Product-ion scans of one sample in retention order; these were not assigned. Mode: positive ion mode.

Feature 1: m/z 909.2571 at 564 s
59.0627 | 1; 221.0833 | 2; 281.0524 | 2; 282.0509 | 1; 341.0176 | 1; 342.0168 | 1; 355.0719 | 3; 356.0730 | 3; 357.0681 | 3; 358.0714 | 2; 429.0903 | 3; 430.0909 | 5; 431.0842 | 5; 432.0900 | 3; 575.5007 | 2; 577.5204 | 7; 578.5265 | 4; 591.5017 | 1; 592.5120 | 2; 601.5176 | 3; 602.5272 | 2; 605.5485 | 1; 617.5116 | 2; 858.7612 | 2; 873.7813 | 1; 874.7767 | 1; 891.7822 | 1; 909.2612 | 100

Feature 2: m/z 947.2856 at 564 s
59.0632 | 3; 601.5327 | 1; 603.5267 | 1; 604.5383 | 1; 665.5176 | 1; 911.7946 | 1; 912.7934 | 1; 947.2883 | 100

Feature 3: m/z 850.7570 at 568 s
313.2782 | 1; 502.5003 | 1; 505.4265 | 2; 522.5239 | 6; 537.4770 | 1; 540.5253 | 1; 549.4851 | 7; 550.4913 | 11; 551.4636 | 19; 563.4953 | 8; 565.5079 | 3; 575.5042 | 4; 576.5099 | 6; 577.5126 | 36; 578.5192 | 23; 579.4889 | 2; 591.5052 | 3; 591.5486 | 1; 603.5405 | 1; 605.5445 | 1; 799.6355 | 2; 815.6493 | 2; 815.6815 | 2; 832.7540 | 14; 833.6772 | 2; 833.7127 | 3; 833.7424 | 1; 850.7471 | 100

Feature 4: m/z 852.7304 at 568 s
313.2723 | 3; 339.2900 | 4; 523.4698 | 8; 535.4733 | 7; 537.4865 | 14; 547.4709 | 2; 549.4902 | 11; 551.5014 | 31; 552.5049 | 3; 553.4459 | 12; 561.4881 | 7; 563.4999 | 37; 565.5064 | 14; 575.5080 | 2; 577.5199 | 100; 578.5161 | 8; 579.4982 | 62; 591.5364 | 16; 593.5142 | 4; 605.5507 | 5; 607.5316 | 8; 817.7216 | 8; 834.7534 | 4; 835.7072 | 9; 835.7385 | 12

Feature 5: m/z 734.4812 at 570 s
125.0036 | 5; 184.0724 | 100; 185.0743 | 6; 265.2548 | 3; 272.9253 | 16; 339.2785 | 9; 356.9762 | 8; 369.3444 | 12; 369.3657 | 9; 383.3247 | 11; 549.4838 | 7; 575.5005 | 30; 575.5399 | 6; 603.5329 | 26; 603.5598 | 3; 603.5825 | 8; 604.5416 | 5; 611.2133 | 6; 699.4351 | 5; 699.6609 | 11; 717.6127 | 7; 717.6694 | 3; 734.4860 | 72

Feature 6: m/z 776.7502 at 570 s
256.2639 | 1; 266.2840 | 2; 284.2927 | 4; 302.3057 | 1; 477.3912 | 4; 479.4110 | 3; 491.4087 | 2; 493.4234 | 1; 494.4940 | 10; 504.5121 | 4; 505.4250 | 8; 507.4401 | 10; 512.5045 | 3; 519.4393 | 3; 520.5054 | 3; 522.5255 | 35; 533.4573 | 4; 535.4738 | 2; 538.5218 | 2; 540.5342 | 15; 545.4551 | 3; 547.4746 | 3; 561.4863 | 2; 575.5051 | 1; 603.5322 | 2; 758.7396 | 19; 759.6522 | 1; 776.7428 | 100

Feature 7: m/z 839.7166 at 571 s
493.4254 | 7; 494.4297 | 9; 523.4695 | 1; 524.4772 | 3; 538.4578 | 2; 547.4622 | 1; 551.5083 | 6; 552.5060 | 13; 565.4813 | 12; 566.4885 | 25; 568.4303 | 1; 568.4586 | 1; 570.4533 | 1; 572.4751 | 1; 574.4850 | 1; 576.5089 | 1; 578.5265 | 1; 593.5118 | 1; 594.5199 | 3; 596.4857 | 2; 622.4834 | 1; 762.4999 | 2; 774.5430 | 2; 792.5587 | 2; 821.7456 | 1; 822.6744 | 3; 822.7241 | 2; 839.7268 | 100

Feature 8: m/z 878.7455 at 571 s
339.2930 | 2; 549.4899 | 13; 561.4861 | 5; 563.5044 | 19; 565.5178 | 2; 575.5045 | 4; 577.5191 | 84; 578.5200 | 13; 579.4991 | 100; 587.5040 | 2; 589.5187 | 8; 591.4813 | 3; 591.5229 | 17; 593.5152 | 2; 603.5359 | 26; 604.5401 | 5; 605.5167 | 65; 607.5321 | 9; 619.5366 | 5; 633.5448 | 4; 843.7434 | 8; 860.7800 | 4; 861.7540 | 18

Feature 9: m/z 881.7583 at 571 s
550.4883 | 5; 551.5001 | 5; 552.5023 | 5; 563.5040 | 50; 564.5076 | 92; 565.5179 | 9; 566.5236 | 14; 575.5043 | 18; 576.5013 | 41; 577.5177 | 37; 578.5215 | 57; 579.5192 | 8; 580.5283 | 11; 581.5055 | 8; 582.5049 | 10; 589.5205 | 14; 590.5213 | 33; 591.5338 | 47; 592.5366 | 100; 599.4959 | 9; 603.5367 | 8; 604.5446 | 6; 605.5375 | 6; 606.5388 | 5; 608.5233 | 5; 846.7566 | 66; 863.7545 | 8; 864.7723 | 51

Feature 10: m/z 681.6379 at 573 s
370.3612 | 2; 440.2108 | 3; 495.2657 | 4; 496.2683 | 11; 551.3190 | 3; 552.3345 | 14; 607.3904 | 3; 608.3924 | 26; 663.6892 | 2; 664.4570 | 89; 681.6342 | 100

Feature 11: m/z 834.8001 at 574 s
88.1130 | 15; 285.2440 | 2; 313.2753 | 2; 521.4568 | 16; 534.4877 | 37; 535.4921 | 62; 547.4719 | 13; 549.4879 | 100; 551.5098 | 4; 561.4445 | 3; 563.4703 | 3; 563.5226 | 3; 575.5027 | 20; 577.5200 | 9; 603.5415 | 4; 817.6747 | 4; 817.7441 | 53

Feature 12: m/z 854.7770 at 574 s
508.4420 | 6; 509.4357 | 6; 535.4780 | 10; 537.4827 | 4; 539.4899 | 4; 549.4850 | 35; 551.4788 | 4; 551.5031 | 10; 552.4732 | 3; 552.5121 | 3; 553.5121 | 3; 563.5036 | 29; 565.5188 | 100; 567.4828 | 4; 567.5228 | 4; 577.5240 | 7; 579.5026 | 3; 579.5368 | 14; 580.5014 | 12; 581.5048 | 14; 623.4996 | 3; 769.6307 | 10; 796.6368 | 6; 819.7447 | 12; 836.7882 | 5; 837.5562 | 3; 837.6730 | 4; 837.7533 | 20

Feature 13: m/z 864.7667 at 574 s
519.4413 | 12; 547.4731 | 2; 549.4877 | 13; 551.4991 | 4; 563.4662 | 3; 565.4832 | 66; 573.4898 | 2; 575.5044 | 2; 577.5197 | 54; 591.4985 | 49; 593.4571 | 2; 593.5129 | 4; 601.5206 | 2; 605.5486 | 2; 619.5261 | 5; 621.4896 | 3; 829.7244 | 4; 847.7372 | 12; 864.7578 | 100

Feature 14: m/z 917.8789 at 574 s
279.2318 | 3; 339.2901 | 5; 340.2920 | 3; 575.5039 | 24; 576.5079 | 41; 577.5208 | 3; 578.5233 | 5; 591.4952 | 6; 592.5013 | 9; 594.5179 | 2; 599.5016 | 2; 600.5085 | 5; 601.5147 | 7; 602.5211 | 12; 603.5352 | 41; 604.5385 | 80; 617.5142 | 52; 618.5184 | 100; 619.5276 | 7; 620.5321 | 12; 627.5368 | 3; 628.5386 | 7; 629.5472 | 3; 630.5523 | 6; 646.5489 | 3; 882.7634 | 38; 900.7742 | 49

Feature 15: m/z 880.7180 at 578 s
197.0812 | 13; 339.2862 | 4; 534.4581 | 5; 535.4634 | 6; 549.4952 | 5; 551.5040 | 5; 561.4889 | 8; 563.5029 | 34; 565.5140 | 19; 575.5009 | 19; 577.5145 | 59; 578.5255 | 10; 579.5156 | 21; 580.5082 | 19; 581.5079 | 20; 589.5233 | 14; 591.5328 | 100; 593.5273 | 22; 603.5336 | 6; 605.5491 | 18; 606.5063 | 7; 606.5316 | 4; 607.5265 | 23; 621.5407 | 4; 795.6517 | 5; 845.7574 | 18; 863.6913 | 12; 863.7563 | 34

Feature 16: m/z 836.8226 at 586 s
88.1129 | 42; 522.5239 | 3; 537.4617 | 4; 549.4866 | 100; 551.5043 | 5; 575.5105 | 2; 577.5184 | 56; 819.7064 | 5

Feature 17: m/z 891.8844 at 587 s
88.1131 | 16; 522.5226 | 3; 540.5343 | 1; 545.4564 | 1; 546.4607 | 2; 547.4709 | 4; 574.4956 | 1; 575.5008 | 1; 576.5079 | 2; 577.5162 | 5; 578.5236 | 7; 591.5019 | 4; 592.5006 | 7; 593.5127 | 2; 603.5348 | 2; 604.5363 | 5; 617.5186 | 1; 618.5188 | 2; 619.5291 | 2; 621.4893 | 2; 622.4920 | 1; 786.7631 | 1; 804.7819 | 12; 809.6600 | 1; 874.7562 | 4; 875.7196 | 1; 889.0283 | 1; 891.8825 | 100

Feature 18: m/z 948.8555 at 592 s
575.5057 | 4; 577.5153 | 3; 601.5228 | 2; 603.5370 | 48; 604.5403 | 5; 605.5414 | 9; 606.5517 | 2; 607.5667 | 1; 621.5428 | 2; 629.5509 | 4; 631.5679 | 70; 633.5823 | 3; 647.5581 | 2; 648.5641 | 8; 649.5699 | 13; 657.5766 | 3; 659.5997 | 6; 913.8214 | 40; 931.8354 | 20; 948.8498 | 100

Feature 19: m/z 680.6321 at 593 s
383.1382 | 2; 409.3841 | 9; 439.2026 | 4; 495.2641 | 19; 551.3292 | 20; 607.3900 | 25; 663.4546 | 100; 680.6334 | 25

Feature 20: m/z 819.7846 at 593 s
237.2222 | 6; 311.2589 | 7; 312.2631 | 4; 339.2897 | 3; 340.2943 | 3; 494.4289 | 3; 519.4406 | 51; 520.4440 | 65; 521.4560 | 23; 522.4596 | 35; 545.4575 | 4; 546.4603 | 8; 547.4712 | 76; 548.4746 | 100; 549.4858 | 5; 550.4939 | 9; 573.4888 | 10; 574.4916 | 24; 575.5030 | 43; 576.5058 | 69; 578.5216 | 6; 601.5210 | 5; 602.5234 | 14; 603.5363 | 6; 604.5389 | 21; 784.6902 | 4; 802.7000 | 27; 817.1127 | 5

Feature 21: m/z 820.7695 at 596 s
237.2217 | 3; 311.2586 | 5; 312.2631 | 5; 340.2943 | 3; 519.4418 | 15; 520.4458 | 43; 521.4506 | 54; 522.4612 | 37; 523.4644 | 38; 546.4606 | 9; 547.4711 | 39; 548.4767 | 89; 549.4802 | 100; 550.4920 | 16; 551.4956 | 19; 573.4895 | 4; 574.4929 | 16; 575.4996 | 32; 576.5081 | 44; 577.5114 | 58; 579.5239 | 3; 602.5225 | 7; 603.5285 | 12; 604.5394 | 10; 605.5427 | 16; 785.6890 | 4; 803.7060 | 20; 818.1042 | 4

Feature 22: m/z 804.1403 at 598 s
233.1921 | 6; 264.2664 | 6; 282.2664 | 9; 413.2632 | 8; 414.2702 | 8; 493.4166 | 9; 497.4583 | 6; 505.4186 | 28; 519.4342 | 49; 519.4562 | 6; 520.5099 | 16; 520.5302 | 6; 521.4809 | 100; 523.4668 | 56; 523.4943 | 9; 533.4557 | 4; 535.4549 | 48; 535.4828 | 32; 537.4975 | 10; 540.5275 | 3; 547.4757 | 81; 549.4933 | 35; 561.4769 | 23; 575.5078 | 40; 577.4889 | 12; 577.5312 | 9; 603.5212 | 3; 786.7738 | 4

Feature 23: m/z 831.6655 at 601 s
508.4479 | 22; 519.4471 | 10; 521.4541 | 15; 522.4577 | 15; 531.4347 | 11; 532.4442 | 18; 533.4521 | 24; 534.4629 | 11; 535.4730 | 12; 545.4590 | 24; 546.4653 | 14; 547.4758 | 37; 548.4729 | 10; 549.4903 | 23; 559.4672 | 12; 560.4796 | 24; 561.4868 | 84; 562.4906 | 100; 563.5054 | 24; 564.5005 | 27; 573.4875 | 17; 574.4907 | 25; 575.5006 | 27; 576.5085 | 26; 577.5192 | 16; 588.5057 | 12; 803.6865 | 10; 814.7111 | 18

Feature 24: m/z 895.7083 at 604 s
293.2256 | 4; 311.2404 | 10; 312.2415 | 7; 313.2739 | 7; 314.2757 | 3; 339.2898 | 3; 547.4733 | 3; 548.4744 | 4; 549.4885 | 71; 550.4919 | 100; 571.4744 | 4; 572.4758 | 8; 573.4880 | 5; 574.4906 | 9; 595.4703 | 5; 596.4739 | 11; 621.4896 | 12; 622.4925 | 25; 623.5040 | 16; 624.5069 | 33; 625.5172 | 5; 626.5226 | 11; 628.5344 | 5; 649.5204 | 3; 650.5228 | 8; 860.7195 | 3; 878.7323 | 33; 892.8936 | 4

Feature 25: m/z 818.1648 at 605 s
309.2461 | 2; 313.2744 | 4; 495.4351 | 4; 519.4395 | 20; 521.4556 | 9; 523.4666 | 4; 545.4551 | 23; 547.4729 | 49; 548.4731 | 2; 549.4872 | 100; 551.5058 | 19; 573.4839 | 8; 573.5030 | 4; 575.4873 | 3; 575.5108 | 10; 577.5162 | 5; 603.5391 | 2; 801.6870 | 3; 801.7336 | 2; 816.0903 | 3

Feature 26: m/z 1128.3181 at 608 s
207.0336 | 1; 221.0825 | 3; 281.0526 | 4; 295.0951 | 1; 295.1108 | 1; 341.0185 | 2; 355.0700 | 10; 369.1196 | 1; 429.0897 | 12; 503.0934 | 2; 503.1114 | 3; 577.1227 | 1; 1111.2714 | 2; 1111.3240 | 1; 1124.7212 | 2; 1128.3193 | 100

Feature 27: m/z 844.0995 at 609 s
233.1925 | 2; 311.2649 | 2; 313.2732 | 6; 339.2955 | 3; 521.4573 | 24; 523.4711 | 4; 545.4581 | 25; 547.4675 | 22; 549.4842 | 8; 571.4732 | 13; 573.4886 | 34; 574.4901 | 3; 575.5040 | 100; 577.5156 | 28; 599.5028 | 4; 601.5148 | 5; 601.5391 | 3; 603.5218 | 3; 827.7079 | 9

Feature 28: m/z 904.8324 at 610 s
74.0989 | 1; 88.1135 | 12; 102.1287 | 17; 575.5080 | 1; 577.5091 | 1; 591.5370 | 3; 603.5336 | 8; 604.5489 | 1; 605.5404 | 2; 622.4896 | 1; 631.5195 | 1; 887.7463 | 1; 904.8238 | 100

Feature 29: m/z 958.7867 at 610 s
102.1284 | 2; 103.1315 | 1; 262.2526 | 1; 264.2702 | 1; 311.2372 | 1; 325.2718 | 1; 339.2890 | 1; 385.2774 | 1; 603.5308 | 1; 611.5081 | 1; 612.6115 | 2; 613.5192 | 11; 623.5012 | 1; 630.6155 | 1; 635.5057 | 4; 637.5190 | 2; 649.5156 | 3; 659.5009 | 1; 659.5862 | 1; 671.4935 | 1; 673.5080 | 1; 673.5371 | 1; 685.5201 | 1; 940.8471 | 10; 941.7598 | 3; 941.8685 | 1; 958.7938 | 100

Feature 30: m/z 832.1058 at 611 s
355.0752 | 13; 429.0880 | 4; 509.4678 | 12; 523.4576 | 5; 533.4614 | 36; 535.4544 | 5; 537.5008 | 5; 545.4482 | 14; 547.4727 | 37; 549.4825 | 8; 549.5212 | 5; 551.5092 | 4; 559.4583 | 8; 559.4823 | 20; 561.4856 | 25; 561.5145 | 6; 563.5017 | 100; 573.4772 | 10; 573.5087 | 9; 575.4916 | 12; 575.5120 | 10; 576.5060 | 6; 577.5159 | 44; 603.5286 | 4; 603.5524 | 4; 813.7978 | 4; 815.7075 | 6; 830.0440 | 4

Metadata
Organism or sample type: Homo sapiens
Medium: delipidated serum DMEM
Treatment: BSA-oleate
Material: HuH-7_Lok liver cell line cells
Dose: 200 µM oleate for 24 h
Genotype: PPP1R3B knockdown (shRNA)
Strain: HuH-7_Lok
Dataset: Metabolomics Workbench ST000679 - GNPS - Functional genomics study on Non Alcoholic fatty liver disease (NAFLD) - part II
